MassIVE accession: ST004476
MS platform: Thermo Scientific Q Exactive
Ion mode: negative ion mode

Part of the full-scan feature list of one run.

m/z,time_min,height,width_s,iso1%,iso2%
223.020,8.76,2.7e5,63,-,-
143.021,8.76,2.2e5,82,-,-
234.975,8.76,2.5e5,59,-,-
88.004,8.77,2.3e5,197,-,-
72.009,8.78,2.7e5,3,-,-
92.975,8.79,4.6e5,253,-,-
72.009,8.80,2.4e5,2,-,-
123.902,8.82,1.1e5,34,-,-
130.136,8.84,2.4e5,3,-,-
130.041,8.84,1.7e5,4,16,-
213.012,8.86,2.0e5,9,-,-
101.024,8.87,4.5e5,6,-,-
127.988,8.87,1.2e5,6,-,-
185.022,8.87,1.7e5,8,-,-
150.017,8.87,1.3e5,9,-,-
122.033,8.89,2.4e5,201,-,-
422.022,8.89,1.5e5,10,-,-
126.020,8.89,1.4e5,21,-,-
199.037,8.89,6.4e5,7,6,-
144.030,8.89,3.6e5,16,-,-
350.109,8.89,3.4e5,9,17,-
173.082,8.89,1.3e5,14,-,-
146.046,8.90,9.5e5,7,5,-
359.026,8.90,2.2e5,8,-,-
261.028,8.90,1.3e5,7,-,-
173.093,8.90,1.2e5,8,-,-
231.098,8.90,6.6e5,7,10,-
130.135,8.90,4.4e5,4,-,-
527.133,8.90,2.6e5,9,-,-
322.069,8.91,1.9e5,8,-,-
259.073,8.91,1.7e5,8,-,-
221.066,8.91,1.7e5,8,-,-
99.045,8.91,1.2e5,9,-,-
419.047,8.91,1.2e5,8,-,-
216.099,8.91,6.4e5,7,-,-
114.020,8.91,1.5e5,138,-,-
294.094,8.91,1.1e5,7,-,-
105.019,8.92,5.4e5,10,-,-
135.030,8.92,3.6e5,10,-,-
279.094,8.92,1.3e5,6,-,-
82.030,8.92,1.2e5,33,-,-
250.068,8.93,2.3e5,7,-,-
305.045,8.94,7.2e5,7,-,-
165.019,8.94,4.9e5,8,-,-
101.024,8.94,4.3e5,2,-,-
147.045,8.95,6.5e5,11,-,-
306.040,8.95,1.6e5,8,25,-
131.035,8.95,1.4e5,12,-,-
165.040,8.96,1.6e5,12,-,-
122.022,8.96,1.3e5,19,-,-
194.906,8.96,1.3e5,8,-,-
235.953,8.97,1.6e5,16,-,-
233.154,8.97,1.4e5,394,-,-
96.977,8.97,1.2e5,39,-,-
101.024,8.97,4.3e5,3,-,-
105.046,8.97,1.9e5,122,-,-
151.040,8.97,1.4e5,392,-,-
130.039,8.98,7.9e5,3,-,-
99.926,8.98,1.2e5,16,-,-
72.009,8.98,2.8e5,9,-,-
76.970,8.98,1.8e5,27,-,-
116.929,8.99,6.6e5,11,-,-
135.895,8.99,1.9e5,10,-,-
164.140,8.99,1.8e5,3,-,-
132.056,8.99,1.5e5,3,-,-
164.005,9.00,1.5e5,7,-,-
136.891,9.00,5.1e5,9,-,-
145.050,9.00,1.1e5,14,-,-
143.108,9.01,6.6e5,560,-,-
121.031,9.01,2.0e5,51,-,-
119.947,9.03,3.0e5,6,-,-
185.154,9.03,1.2e5,338,-,-
172.958,9.03,1.5e5,55,-,-
209.949,9.04,2.0e5,11,17,-
140.964,9.04,1.1e5,4,-,-
96.009,9.04,1.1e5,330,-,-
135.045,9.05,1.7e5,389,-,-
141.070,9.06,1.2e5,5,-,-
158.939,9.06,1.2e5,17,-,-
242.078,9.07,4.9e5,23,-,-
95.980,9.08,1.8e5,36,-,-
101.024,9.09,4.3e5,6,-,-
72.009,9.09,2.9e5,21,-,-
357.109,9.09,2.1e5,13,-,-
176.984,9.09,1.5e5,36,-,-
157.123,9.09,8.4e5,329,-,-
96.970,9.10,5.3e5,5,-,-
119.947,9.11,3.4e5,8,-,-
98.025,9.12,2.4e5,13,-,-
111.020,9.13,1.3e5,15,-,-
179.038,9.14,7.6e5,56,-,-
199.170,9.14,3.4e5,565,-,-
86.025,9.14,2.3e5,28,-,-
261.182,9.14,2.3e5,16,-,-
265.075,9.14,2.1e5,175,-,-
171.139,9.15,4.4e5,566,-,-
141.071,9.15,1.4e5,13,-,-
302.099,9.15,1.4e5,19,-,-
188.046,9.15,1.4e5,22,-,-
103.040,9.15,2.8e5,8,-,-
190.108,9.15,2.2e5,27,-,-
94.965,9.16,2.4e5,3,-,-
213.093,9.16,1.7e5,20,-,-
228.064,9.16,1.2e5,19,-,-
131.084,9.17,6.1e5,49,10,-
226.075,9.17,4.5e5,25,-,-
96.970,9.17,5.3e5,2,-,-
161.108,9.17,3.7e5,323,-,-
117.004,9.17,1.1e5,4,-,-
135.971,9.19,3.5e5,73,-,-
283.164,9.19,2.4e5,19,20,-
255.233,9.19,5.2e5,363,-,-
126.905,9.19,3.9e5,2,-,-
170.079,9.19,3.5e5,32,-,-
92.928,9.19,1.4e5,43,-,-
283.264,9.20,2.7e5,189,-,-
121.944,9.20,1.3e5,56,-,-
214.069,9.21,2.0e5,29,-,-
94.965,9.22,2.1e5,22,-,-
306.049,9.23,2.0e5,58,-,-
272.099,9.23,1.4e5,52,-,-
96.970,9.23,5.3e5,3,-,-
83.025,9.23,3.9e5,5,-,-
91.030,9.23,1.5e5,5,-,-
101.024,9.24,4.3e5,8,-,-
130.038,9.24,5.5e5,4,-,-
103.040,9.24,2.5e5,8,-,-
98.949,9.24,1.6e5,82,-,-
138.020,9.27,5.5e5,14,10,-
96.970,9.28,4.9e5,3,-,-
126.905,9.28,3.6e5,23,-,-
115.007,9.28,2.5e5,227,-,-
106.041,9.29,7.6e5,2,-,-
119.947,9.30,3.7e5,40,-,-
141.071,9.31,1.4e5,5,-,-
106.041,9.32,8.2e5,7,-,-
101.024,9.32,4.2e5,7,-,-
83.025,9.32,3.2e5,9,-,-
180.926,9.34,1.2e5,52,-,-
98.025,9.34,2.2e5,23,-,-
128.036,9.38,5.1e5,15,-,-
118.005,9.38,3.8e5,141,-,-
130.041,9.40,8.1e5,3,-,-
72.009,9.40,2.5e5,2,-,-
130.135,9.41,9.5e5,6,-,-
96.970,9.41,5.1e5,20,-,-
181.009,9.45,2.2e5,137,-,-
225.911,9.45,1.2e5,52,-,-
207.945,9.48,1.6e5,49,-,-
101.024,9.50,4.1e5,11,-,-
86.025,9.50,2.4e5,21,-,-
141.072,9.50,1.3e5,10,-,-
129.056,9.53,3.8e5,255,-,-
106.041,9.54,6.4e5,4,-,-
130.038,9.54,3.5e5,2,-,-
83.025,9.54,2.3e5,3,-,-
282.084,9.59,3.2e5,25,-,-
96.970,9.63,4.6e5,3,-,-
126.905,9.63,3.4e5,9,-,-
188.939,9.63,1.2e5,44,-,-
140.964,9.64,1.2e5,1,-,-
103.040,9.65,2.6e5,132,-,-
131.071,9.66,1.6e5,85,-,-
140.962,9.66,1.4e5,3,-,-
106.041,9.67,6.4e5,3,-,-
94.965,9.67,2.1e5,56,-,-
96.970,9.68,4.1e5,4,-,-
128.072,9.68,1.8e5,47,-,-
106.041,9.69,7.5e5,2,-,-
98.025,9.70,2.2e5,3,-,-
130.134,9.70,8.6e5,1,-,-
101.024,9.70,4.4e5,12,-,-
162.960,9.72,1.6e5,51,-,-
124.984,9.72,2.0e5,94,-,-
204.970,9.72,1.2e5,47,-,-
141.070,9.73,1.6e5,10,-,-
140.965,9.73,1.2e5,2,-,-
98.025,9.77,2.1e5,3,-,-
119.017,9.79,8.7e5,2,-,-
130.041,9.79,8.0e5,7,7,-
130.132,9.79,1.3e5,3,-,-
101.981,9.82,1.6e5,89,-,-
105.046,9.82,1.5e5,60,-,-
179.038,9.83,5.8e5,20,-,-
118.005,9.83,3.9e5,119,-,-
130.135,9.83,7.7e5,3,-,-
141.072,9.83,1.5e5,3,-,-
123.989,9.84,4.9e5,102,-,-
86.025,9.85,1.8e5,1,-,-
140.962,9.86,1.6e5,3,-,-
283.078,9.86,1.5e5,24,-,-
130.041,9.90,4.9e5,4,-,-
96.970,9.91,4.4e5,58,-,-
119.017,9.91,7.8e5,6,-,-
149.047,9.97,3.8e5,31,-,-
150.039,9.98,3.3e5,27,-,-
230.046,9.98,1.9e5,25,-,-
130.135,9.98,4.7e5,6,5,-
141.070,9.98,1.8e5,8,-,-
143.991,9.99,1.4e5,75,-,-
140.964,10.01,1.5e5,4,-,-
119.017,10.03,7.1e5,8,-,-
130.039,10.03,2.8e5,3,-,-
101.024,10.06,4.4e5,51,-,-
87.020,10.06,1.6e5,32,-,-
179.038,10.10,5.2e5,6,-,-
236.971,10.12,1.4e5,43,-,-
141.070,10.14,1.8e5,4,-,-
119.017,10.17,6.5e5,2,-,-
140.962,10.17,1.7e5,3,-,-
146.046,10.21,3.0e5,18,8,-
179.038,10.21,4.8e5,3,-,-
141.072,10.22,1.5e5,4,-,-
178.072,10.24,3.7e5,27,8,-
179.067,10.24,1.9e5,26,-,-
234.975,10.27,3.4e5,43,-,-
162.077,10.27,1.3e5,42,-,-
102.056,10.28,2.4e5,28,-,-
203.023,10.28,5.4e5,42,-,-
140.964,10.28,1.6e5,6,-,-
202.026,10.31,3.9e5,36,20,10
87.009,10.32,4.1e5,40,-,-
115.004,10.33,2.7e5,8,-,-
71.013,10.33,2.0e5,55,-,-
141.071,10.34,1.8e5,9,-,-
140.962,10.38,1.7e5,4,-,-
141.072,10.42,1.3e5,3,-,-
174.992,10.44,3.0e5,40,-,-
199.037,10.44,2.3e5,8,-,-
359.026,10.44,1.5e5,5,-,-
159.015,10.45,3.2e5,29,-,-
527.133,10.45,3.0e5,8,28,-
254.015,10.45,1.9e5,17,-,-
129.019,10.45,1.5e5,8,-,-
144.030,10.45,1.5e5,32,-,-
322.069,10.45,1.5e5,5,-,-
259.073,10.47,1.8e5,5,-,-
202.048,10.47,2.1e5,16,-,-
117.004,10.47,1.4e5,31,-,-
90.971,10.47,1.2e5,7,-,-
462.059,10.47,1.2e5,6,-,-
299.092,10.47,1.1e5,5,-,-
231.098,10.48,7.8e5,5,10,-
142.996,10.48,3.0e5,48,-,-
144.975,10.48,1.5e5,11,-,-
362.106,10.48,1.1e5,7,-,-
196.061,10.49,5.3e5,9,10,-
116.035,10.50,2.7e5,7,-,-
124.052,10.50,2.7e5,3,-,-
279.094,10.50,2.4e5,5,-,-
98.025,10.50,2.4e5,51,-,-
100.986,10.50,2.2e5,11,-,-
221.066,10.50,2.2e5,6,-,-
139.051,10.50,1.5e5,6,-,-
307.041,10.50,4.8e5,6,14,-
173.093,10.50,2.1e5,5,-,-
119.017,10.51,8.0e5,20,-,-
105.019,10.51,7.8e5,8,-,-
250.068,10.51,2.4e5,5,-,-
173.057,10.51,3.1e5,6,-,-
123.962,10.51,2.8e5,2,-,-
307.050,10.51,1.7e5,6,-,-
196.073,10.51,1.6e5,6,-,-
187.097,10.52,6.2e5,6,9,-
306.040,10.52,5.0e5,6,-,-
292.061,10.52,3.8e5,6,8,-
518.101,10.52,1.4e5,6,-,-
124.051,10.53,3.7e5,2,-,-
227.067,10.53,2.8e5,9,-,-
262.069,10.53,2.0e5,21,-,-
200.020,10.54,2.7e5,5,-,-
112.041,10.55,1.5e5,11,-,-
208.985,10.55,5.5e5,17,-,-
327.063,10.56,1.2e5,23,-,-
123.962,10.57,5.7e5,2,-,-
86.025,10.57,2.0e5,45,-,-
76.970,10.57,2.0e5,15,-,-
307.024,10.57,1.1e5,7,-,-
83.025,10.58,3.2e5,16,-,-
149.047,10.58,1.2e5,5,-,-
179.038,10.58,5.6e5,16,10,-
111.020,10.58,1.7e5,117,-,-
123.962,10.60,5.4e5,2,-,-
124.053,10.60,5.5e5,1,-,-
119.976,10.60,3.5e5,6,-,-
418.000,10.60,1.4e5,9,-,-
241.012,10.61,3.7e5,6,10,-
187.003,10.61,1.9e5,16,-,-
307.093,10.62,2.0e5,6,19,-
350.109,10.62,3.8e5,11,21,-
93.035,10.64,1.4e5,20,-,-
149.047,10.64,1.1e5,8,-,-
119.976,10.64,5.2e5,2,-,-
135.030,10.65,9.1e5,13,-,-
171.066,10.65,1.8e5,14,-,-
320.055,10.66,5.9e5,11,-,-
324.050,10.66,1.5e5,6,-,-
189.088,10.66,1.3e5,6,-,-
114.020,10.66,1.5e5,218,-,-
309.040,10.67,8.2e5,6,13,6
165.040,10.67,7.3e5,11,7,-
129.092,10.68,3.5e5,179,-,-
121.031,10.68,1.7e5,17,-,-
390.097,10.68,1.6e5,6,-,-
313.035,10.68,1.3e5,6,-,-
173.082,10.68,3.0e5,7,-,-
160.033,10.68,1.2e5,6,-,-
106.981,10.69,3.9e5,3,-,-
396.018,10.69,2.6e5,8,-,-
500.054,10.69,2.3e5,5,-,-
286.978,10.69,1.5e5,8,-,-
874.094,10.69,1.3e5,5,-,-
624.065,10.70,5.8e5,5,16,26
501.046,10.70,3.3e5,5,-,-
81.953,10.70,2.9e5,8,-,-
749.080,10.70,2.2e5,6,26,-
374.036,10.70,6.7e5,5,-,-
87.009,10.70,3.8e5,2,-,-
646.048,10.70,1.1e5,9,-,-
521.033,10.71,2.6e5,11,-,-
273.000,10.71,2.5e5,9,-,-
250.020,10.71,1.6e5,6,-,-
125.958,10.71,1.3e5,5,-,-
126.049,10.71,1.1e5,5,-,-
111.947,10.72,3.6e5,10,-,-
116.111,10.72,2.0e5,5,-,-
125.957,10.72,1.2e5,5,-,-
83.025,10.72,4.5e5,8,-,-
82.030,10.72,1.3e5,11,-,-
164.000,10.73,4.6e5,16,-,-
109.041,10.73,2.7e5,3,-,-
107.036,10.73,1.9e5,2,-,-
163.040,10.73,1.8e5,23,-,-
132.056,10.73,1.8e5,1,-,-
91.030,10.73,1.6e5,1,-,-
118.041,10.73,1.4e5,18,-,-
349.038,10.73,1.3e5,6,-,-
120.057,10.73,1.2e5,7,-,-
266.019,10.73,1.1e5,7,-,-
207.989,10.74,3.5e5,16,-,-
116.031,10.74,2.7e5,4,-,-
254.981,10.76,1.3e5,7,-,-
105.019,10.76,1.2e5,13,-,-
119.050,10.76,1.1e5,25,-,-
105.046,10.76,1.9e5,52,-,-
152.986,10.78,6.8e5,8,-,-
183.004,10.78,1.8e5,44,-,-
256.236,10.78,1.1e5,62,-,-
179.038,10.78,6.7e5,12,-,-
124.053,10.78,5.4e5,2,-,-
116.032,10.78,4.1e5,3,-,-
418.000,10.79,1.6e5,4,-,-
123.964,10.79,3.6e5,2,-,-
116.111,10.80,3.3e5,3,-,-
181.966,10.80,1.6e5,9,-,-
210.999,10.80,2.0e5,33,-,-
212.067,10.80,1.1e5,7,-,-
253.086,10.82,2.4e5,9,9,-
208.985,10.82,6.6e5,6,-,-
207.051,10.83,1.1e5,10,-,-
116.111,10.84,3.4e5,3,-,-
336.060,10.84,1.7e5,12,-,-
124.991,10.85,1.6e5,22,-,-
116.032,10.86,6.1e5,4,-,-
254.015,10.87,1.4e5,34,-,-
357.109,10.87,3.3e5,12,23,-
202.048,10.87,1.7e5,15,14,-
179.038,10.88,7.4e5,22,-,-
269.002,10.88,1.4e5,8,-,-
116.112,10.88,7.5e5,6,-,-
140.035,10.89,8.8e5,9,8,-
96.045,10.89,7.0e5,10,-,-
166.015,10.89,1.1e5,39,-,-
122.976,10.90,3.8e5,23,-,-
116.031,10.90,6.5e5,2,8,-
121.972,10.90,1.6e5,23,-,-
116.032,10.92,7.6e5,4,6,-
117.019,10.92,5.1e5,20,8,-
101.061,10.93,7.6e5,52,-,-
100.986,10.94,2.1e5,34,-,-
225.015,10.94,1.6e5,24,-,-
116.033,10.96,4.6e5,3,-,-
198.075,10.98,7.3e5,21,-,-
145.071,10.98,1.1e5,12,-,-
146.017,10.99,7.6e5,16,-,-
135.971,10.99,3.4e5,44,-,-
212.059,10.99,2.1e5,18,-,-
200.054,10.99,1.4e5,18,-,-
156.064,10.99,2.6e5,19,-,-
176.984,10.99,1.2e5,41,-,-
91.030,11.00,1.1e5,4,-,-
117.069,11.00,3.4e5,22,-,-
124.984,11.00,1.6e5,27,-,-
241.012,11.00,1.6e5,7,-,-
118.076,11.01,4.2e5,22,-,-
122.022,11.01,1.3e5,66,-,-
251.973,11.01,1.2e5,12,-,-
166.996,11.02,3.2e5,12,-,-
147.018,11.02,1.4e5,14,-,-
118.078,11.02,1.3e5,19,-,-
